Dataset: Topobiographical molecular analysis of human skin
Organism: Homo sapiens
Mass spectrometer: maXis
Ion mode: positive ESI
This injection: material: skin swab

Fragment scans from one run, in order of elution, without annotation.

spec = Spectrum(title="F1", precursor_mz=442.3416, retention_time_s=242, masses=[117.0928,121.0638,123.0781,132.0986,143.0698,200.0652,228.0862,251.1803,319.1096,425.3089], heights=[0.46,0.29,0.34,0.33,0.29,0.30,0.37,0.30,0.33,1.00])

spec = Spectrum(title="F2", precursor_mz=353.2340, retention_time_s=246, masses=[131.0850,165.1064,207.1343,217.1178,235.1739,315.2007,316.1792,333.2052,351.2131,353.2307], heights=[0.03,0.03,0.03,0.04,0.03,0.04,0.03,0.04,0.10,1.00])

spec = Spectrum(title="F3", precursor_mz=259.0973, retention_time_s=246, masses=[116.9733,163.0386,164.0734,177.1620,200.0990,204.1834,223.1742,246.0861,257.2513,259.0963], heights=[0.22,0.30,0.36,0.23,0.24,0.28,0.22,0.27,0.62,1.00])

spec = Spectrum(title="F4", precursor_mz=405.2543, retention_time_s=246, masses=[125.0949,171.1039,217.1456,218.1448,227.1277,245.1390,247.1445,369.2244,387.2380,388.2450], heights=[0.08,0.16,0.30,0.07,0.14,0.32,0.09,0.21,1.00,0.13])

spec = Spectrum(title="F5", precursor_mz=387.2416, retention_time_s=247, masses=[125.0949,171.1048,189.1145,227.1252,277.2114,314.0475,369.2299,371.2054,385.2612,387.2384], heights=[0.26,0.18,0.19,0.18,0.13,0.17,0.20,0.13,0.13,1.00])

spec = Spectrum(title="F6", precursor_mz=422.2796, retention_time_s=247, masses=[105.0712,125.0978,181.1268,217.1426,227.1313,245.1374,369.2253,387.2384,388.2355,419.2316], heights=[0.09,0.10,0.07,0.24,0.14,0.24,0.23,1.00,0.42,0.09])

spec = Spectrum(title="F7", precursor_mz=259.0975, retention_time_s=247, masses=[132.0610,135.1148,139.0709,142.0443,165.0885,199.1691,200.0744,201.1803,257.2468,259.0950], heights=[0.42,0.47,0.44,0.44,0.45,0.60,0.47,0.44,0.53,1.00])

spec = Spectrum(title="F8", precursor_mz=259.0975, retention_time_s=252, masses=[109.1049,139.1095,160.9711,163.0741,196.1086,200.0753,223.1261,255.2200,257.2518,259.0946], heights=[0.06,0.06,0.06,0.06,0.06,0.05,0.06,0.06,0.09,1.00])

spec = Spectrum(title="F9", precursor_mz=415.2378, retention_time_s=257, masses=[97.1006,107.0847,125.0965,171.1021,189.1133,227.1274,228.1329,245.1337,397.2227,415.2329], heights=[0.03,0.03,0.06,0.18,0.11,0.31,0.08,0.05,0.10,1.00])

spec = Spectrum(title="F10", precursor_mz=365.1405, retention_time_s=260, masses=[121.0707,131.0849,155.1004,247.2038,249.0452,249.1487,259.1384,331.1866,363.1863,365.1361], heights=[0.09,0.09,0.09,0.09,0.10,0.10,0.09,0.11,0.20,1.00])

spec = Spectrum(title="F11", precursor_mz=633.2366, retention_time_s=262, masses=[133.1003,214.0933,235.8923,261.1107,327.6756,345.0117,373.1129,395.1113,396.1138,631.3009], heights=[0.09,0.09,0.09,0.49,0.09,0.09,0.08,1.00,0.36,0.11])

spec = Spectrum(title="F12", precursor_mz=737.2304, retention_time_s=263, masses=[335.0570,343.2156,365.1010,366.1039,366.1391,383.1087,395.1103,396.1144,734.4450,737.2195], heights=[0.10,0.05,0.82,0.15,0.06,0.05,1.00,0.25,0.06,0.07])

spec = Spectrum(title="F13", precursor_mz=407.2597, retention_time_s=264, masses=[121.0374,139.0489,165.0909,217.1479,245.1377,365.1064,369.2364,389.2426,405.2254,407.2542], heights=[0.11,0.25,0.09,0.08,0.10,0.13,0.08,0.10,0.18,1.00])

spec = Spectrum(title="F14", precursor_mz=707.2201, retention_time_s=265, masses=[199.1241,335.0551,365.0975,366.1023,366.2106,367.1054,383.1033,566.6621,647.9731,670.4013], heights=[0.07,0.15,1.00,0.23,0.10,0.09,0.15,0.07,0.07,0.08])

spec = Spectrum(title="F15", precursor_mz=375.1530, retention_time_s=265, masses=[153.0205,195.0307,196.0403,211.0602,212.0618,296.0691,314.0773,327.0498,373.1270,373.2086], heights=[0.07,0.07,0.09,0.78,0.10,0.06,0.07,0.10,1.00,0.07])

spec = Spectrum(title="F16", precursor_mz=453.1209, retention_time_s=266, masses=[109.0675,137.0630,167.0689,261.1939,265.1440,350.2680,396.2267,405.7695,446.1759,451.2334], heights=[0.31,0.52,0.28,0.30,0.31,0.37,0.51,0.31,0.31,1.00])

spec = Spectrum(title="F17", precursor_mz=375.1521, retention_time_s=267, masses=[125.0222,150.0329,153.0190,191.0691,196.0397,211.0621,212.0650,296.0730,358.1158,373.1289], heights=[0.13,0.10,0.11,0.11,0.09,1.00,0.14,0.10,0.08,0.62])

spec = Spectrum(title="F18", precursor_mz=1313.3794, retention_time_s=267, masses=[423.0666,438.0940,439.0960,451.4453,453.1143,454.1184,455.1230,883.2421,884.2476,885.2477], heights=[0.16,0.17,0.06,0.05,1.00,0.22,0.07,0.70,0.42,0.22])

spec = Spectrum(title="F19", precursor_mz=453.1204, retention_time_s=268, masses=[99.0438,285.2906,420.2542,423.0697,423.2101,438.0958,451.1538,451.2454,451.2715,453.1156], heights=[0.05,0.05,0.08,0.09,0.06,0.10,0.06,0.09,0.12,1.00])

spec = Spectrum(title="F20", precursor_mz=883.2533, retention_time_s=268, masses=[287.1136,304.1906,423.0700,424.0629,425.0646,427.7540,453.1141,454.1188,565.2864,583.8669], heights=[0.09,0.08,0.54,0.17,0.09,0.09,1.00,0.26,0.09,0.09])

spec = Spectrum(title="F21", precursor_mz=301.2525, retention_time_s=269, masses=[121.0988,144.0583,226.2182,227.2195,240.2320,255.2478,257.2377,258.1126,266.2517,284.2234], heights=[0.08,0.09,1.00,0.28,0.09,0.11,0.08,0.08,0.34,0.37])

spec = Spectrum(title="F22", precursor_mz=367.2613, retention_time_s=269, masses=[97.9900,105.0357,132.0838,155.1079,168.1243,170.1125,351.2064,365.1335,365.1948,367.2559], heights=[0.09,0.09,0.10,0.10,0.12,0.09,0.15,0.81,0.10,1.00])

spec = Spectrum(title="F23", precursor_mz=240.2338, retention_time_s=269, masses=[105.0341,106.0387,163.0769,167.1461,169.0691,172.1254,186.0537,203.1393,213.1171,240.2315], heights=[0.04,0.04,0.19,0.04,0.05,0.04,0.04,0.04,0.04,1.00])

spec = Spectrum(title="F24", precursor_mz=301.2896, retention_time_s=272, masses=[240.2328,241.2371,301.2858], heights=[1.00,0.21,0.28])

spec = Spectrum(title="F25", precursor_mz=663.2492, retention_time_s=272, masses=[133.0858,243.1351,261.1083,262.1191,263.1609,347.1828,408.9356,425.1200,426.1241,515.1215], heights=[0.16,0.10,0.70,0.26,0.10,0.09,0.10,1.00,0.25,0.09])

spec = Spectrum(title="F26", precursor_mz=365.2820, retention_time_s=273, masses=[145.1006,240.2343,241.2292,262.2143,307.2712,314.0368,349.2753,362.2745,363.1772,365.2782], heights=[0.06,0.12,0.08,0.35,0.21,0.06,0.06,0.06,0.06,1.00])

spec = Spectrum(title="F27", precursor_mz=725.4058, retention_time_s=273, masses=[150.0978,240.2310,241.2353,262.2156,321.2011,323.2674,323.3196,324.2703,343.2949,403.1427], heights=[0.05,0.15,0.06,0.14,0.07,1.00,0.06,0.28,0.08,0.05])

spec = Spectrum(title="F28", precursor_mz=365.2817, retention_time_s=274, masses=[126.0520,151.0737,223.1349,240.2344,262.2166,263.2164,307.2715,308.2750,321.2856,365.2769], heights=[0.05,0.03,0.03,0.06,0.11,0.07,0.17,0.04,0.03,1.00])

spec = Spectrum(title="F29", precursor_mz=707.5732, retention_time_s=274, masses=[240.2305,241.2388,262.2162,263.1512,301.2881,302.2890,307.2700,365.2764,366.2802,401.2527], heights=[0.87,0.16,0.15,0.11,0.22,0.32,0.29,1.00,0.27,0.11])

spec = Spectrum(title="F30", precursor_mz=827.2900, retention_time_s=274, masses=[240.2329,343.2928,365.2769,395.0711,396.0759,410.0989,425.1191,426.1225,427.1379,443.1306], heights=[0.23,0.12,0.06,0.11,0.07,0.08,1.00,0.25,0.08,0.07])

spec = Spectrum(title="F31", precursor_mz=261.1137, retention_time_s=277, masses=[113.1327,167.0792,167.9876,173.1337,177.0852,219.9331,224.0297,248.0609,248.9510,261.1111], heights=[0.07,0.07,0.06,0.07,0.06,0.07,0.07,0.07,0.08,1.00])

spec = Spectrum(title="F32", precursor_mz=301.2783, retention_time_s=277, masses=[240.2324,241.2363], heights=[1.00,0.26])

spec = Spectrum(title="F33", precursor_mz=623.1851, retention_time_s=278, masses=[293.1752,400.0728,401.0706,402.0693,403.0850,409.0819,416.0930,424.1133,593.6320,623.1769], heights=[0.11,0.13,0.70,0.13,0.11,0.39,0.40,0.12,0.14,1.00])

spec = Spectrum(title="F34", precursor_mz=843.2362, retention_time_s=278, masses=[117.0722,340.2020,387.1078,425.1166,438.1232,439.2309,441.0956,442.0997,443.0889,459.0892], heights=[0.06,0.06,0.08,0.06,0.07,0.40,1.00,0.39,0.14,0.06])

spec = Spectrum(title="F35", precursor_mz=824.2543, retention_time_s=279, masses=[395.0735,410.0973,425.1213,426.1240], heights=[0.05,0.07,1.00,0.15])

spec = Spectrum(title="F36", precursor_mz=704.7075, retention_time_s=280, masses=[350.0758,365.1003,366.1031], heights=[0.06,1.00,0.20])

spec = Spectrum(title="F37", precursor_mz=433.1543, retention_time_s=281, masses=[121.0396,151.0757,177.1250,226.0550,227.1319,317.0669,329.0576,371.0724,374.1402,433.1510], heights=[0.10,0.11,0.10,0.09,0.10,0.21,0.08,0.11,0.12,1.00])

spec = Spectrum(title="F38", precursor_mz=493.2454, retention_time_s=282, masses=[123.0802,134.0884,135.1148,157.1200,195.0576,277.2219,301.1411,348.7850,491.2584,493.2401], heights=[0.08,0.07,0.11,0.07,0.07,0.07,0.08,0.07,0.10,1.00])

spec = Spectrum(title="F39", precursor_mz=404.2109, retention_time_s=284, masses=[105.0714,165.0577,183.0284,184.0347,259.0605,301.0725,327.0842,330.0706,388.1238,402.1268], heights=[0.74,0.50,0.92,0.55,0.79,1.00,0.44,0.42,0.50,0.45])

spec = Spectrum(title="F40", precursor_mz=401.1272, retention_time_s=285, masses=[169.0148,183.0350,257.0436,299.0560,300.0592,311.0520,327.0494,329.0607,371.0814,401.1226], heights=[0.19,0.33,0.17,0.15,0.20,0.17,0.16,0.17,0.20,1.00])

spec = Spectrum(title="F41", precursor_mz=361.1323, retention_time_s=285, masses=[105.0338,136.0147,154.0264,163.0747,164.0794,191.0709,197.0459,223.0572,226.2152,361.1292], heights=[0.13,0.12,0.13,0.71,0.13,0.19,0.73,0.10,0.14,1.00])

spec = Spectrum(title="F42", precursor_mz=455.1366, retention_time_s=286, masses=[423.0702,425.0847,426.0826,437.2942,438.0920,440.1092,441.1095,453.1145,453.2426,455.1306], heights=[0.05,0.06,0.03,0.02,0.03,0.11,0.04,0.22,0.03,1.00])

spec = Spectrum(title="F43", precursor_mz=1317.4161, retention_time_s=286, masses=[423.0691,440.1076,453.1156,454.1187,455.1311,456.1333,885.2573,886.2584,887.2742,888.2734], heights=[0.14,0.24,0.64,0.18,1.00,0.20,0.26,0.16,0.47,0.29])

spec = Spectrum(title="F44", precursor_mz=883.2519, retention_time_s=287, masses=[423.0677,425.0846,440.1053,453.1172,454.1175,455.1317,456.1336], heights=[0.14,0.28,0.05,0.28,0.07,1.00,0.10])

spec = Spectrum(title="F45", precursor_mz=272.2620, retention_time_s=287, masses=[158.9608,165.0538,224.2414,236.2360,248.0443,254.2484,255.2545,263.0731,267.0594,272.2611], heights=[0.07,0.09,0.13,0.08,0.08,1.00,0.24,0.07,0.10,0.11])

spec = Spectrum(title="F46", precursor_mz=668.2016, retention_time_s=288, masses=[417.1204,425.0824,431.0835,437.1045,439.0966,440.0918,446.0993,454.1400,455.1255,668.1953], heights=[0.19,0.22,0.21,0.15,0.24,0.23,0.22,0.18,0.22,1.00])

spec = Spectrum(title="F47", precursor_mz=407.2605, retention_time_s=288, masses=[107.0483,121.0410,128.0569,157.1000,238.1389,251.2021,257.2471,326.1191,390.2543,407.2556], heights=[0.09,0.16,0.09,0.09,0.09,0.09,0.09,0.10,0.10,1.00])

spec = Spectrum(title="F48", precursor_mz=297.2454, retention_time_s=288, masses=[149.0609,223.1735,248.0445,256.0583,257.0506,257.2480,263.0670,265.0674,267.0630,275.2556], heights=[0.31,0.15,0.41,0.66,0.21,0.34,0.21,0.14,1.00,0.16])

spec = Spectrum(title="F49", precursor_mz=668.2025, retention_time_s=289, masses=[425.0799,431.0820,439.0962,440.0815,446.1093,454.1187,455.1257,463.1277,638.1475,668.1938], heights=[0.15,0.16,0.16,0.18,0.13,0.15,0.31,0.17,0.13,1.00])

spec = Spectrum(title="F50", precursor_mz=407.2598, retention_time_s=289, masses=[98.0982,121.0403,213.0328,234.1459,389.2418,390.2444,404.1491,405.1220,405.2328,407.2539], heights=[0.04,0.14,0.04,0.04,0.26,0.09,0.05,0.05,0.07,1.00])

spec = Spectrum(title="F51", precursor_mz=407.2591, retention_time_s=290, masses=[121.0401,233.1521,370.2565,389.2404,390.1830,390.2473,391.2460,405.1230,405.2640,407.2537], heights=[0.14,0.03,0.03,0.24,0.03,0.10,0.04,0.06,0.05,1.00])

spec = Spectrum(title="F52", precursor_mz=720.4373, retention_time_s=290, masses=[270.2794,288.2897,289.2925,360.0829,403.1050,404.1099,418.1197,433.1497,434.1494,455.1415], heights=[0.10,1.00,0.25,0.08,0.47,0.15,0.09,0.90,0.23,0.13])

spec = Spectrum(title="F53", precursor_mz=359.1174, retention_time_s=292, masses=[105.0321,136.0143,162.0670,163.0747,226.2167,254.2483,255.2537,282.0519,298.0867,359.1125], heights=[0.09,0.07,0.06,0.18,0.10,0.44,0.07,0.05,0.06,1.00])

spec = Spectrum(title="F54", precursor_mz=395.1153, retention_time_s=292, masses=[95.0912,149.1276,183.0988,293.1821,352.9822,353.9839,378.2469,380.0861,381.0935,395.1114], heights=[0.08,0.07,0.07,0.11,0.07,0.07,0.07,0.11,0.10,1.00])

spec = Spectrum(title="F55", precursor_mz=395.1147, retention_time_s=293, masses=[101.0602,107.0483,145.0813,227.0591,353.1837,368.6573,379.2180,380.0825,393.2230,393.2685], heights=[0.61,0.56,0.68,0.90,0.63,0.63,0.59,1.00,0.80,0.85])

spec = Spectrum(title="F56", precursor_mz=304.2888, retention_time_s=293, masses=[113.0595,127.1115,157.1174,250.2516,267.1102,268.2653,269.2686,286.2754,287.2775,304.2853], heights=[0.11,0.08,0.08,0.10,0.09,0.34,0.13,0.44,0.18,1.00])

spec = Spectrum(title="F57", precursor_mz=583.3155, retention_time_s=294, masses=[109.0757,131.0848,190.1271,227.1277,257.0844,292.1649,296.1510,297.0343,399.9991,581.3376], heights=[0.46,0.38,0.37,1.00,0.38,0.40,0.35,0.35,0.38,0.51])

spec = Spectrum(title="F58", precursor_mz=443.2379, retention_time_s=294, masses=[229.1350,355.1107,369.1283,385.1653,386.1818,399.1716,400.1731,413.1820,441.1062,443.2339], heights=[0.09,0.12,0.09,0.15,0.11,0.68,0.26,0.33,0.16,1.00])

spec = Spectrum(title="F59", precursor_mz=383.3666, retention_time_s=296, masses=[109.1028,148.0636,206.1683,268.2553,326.1658,329.2452,330.2358,338.3085,381.2365,383.3652], heights=[0.07,0.07,0.07,0.11,0.07,0.12,0.08,0.18,0.09,1.00])

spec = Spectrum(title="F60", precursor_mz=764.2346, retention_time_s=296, masses=[365.0648,380.0876,395.1106,396.1137], heights=[0.07,0.10,1.00,0.13])
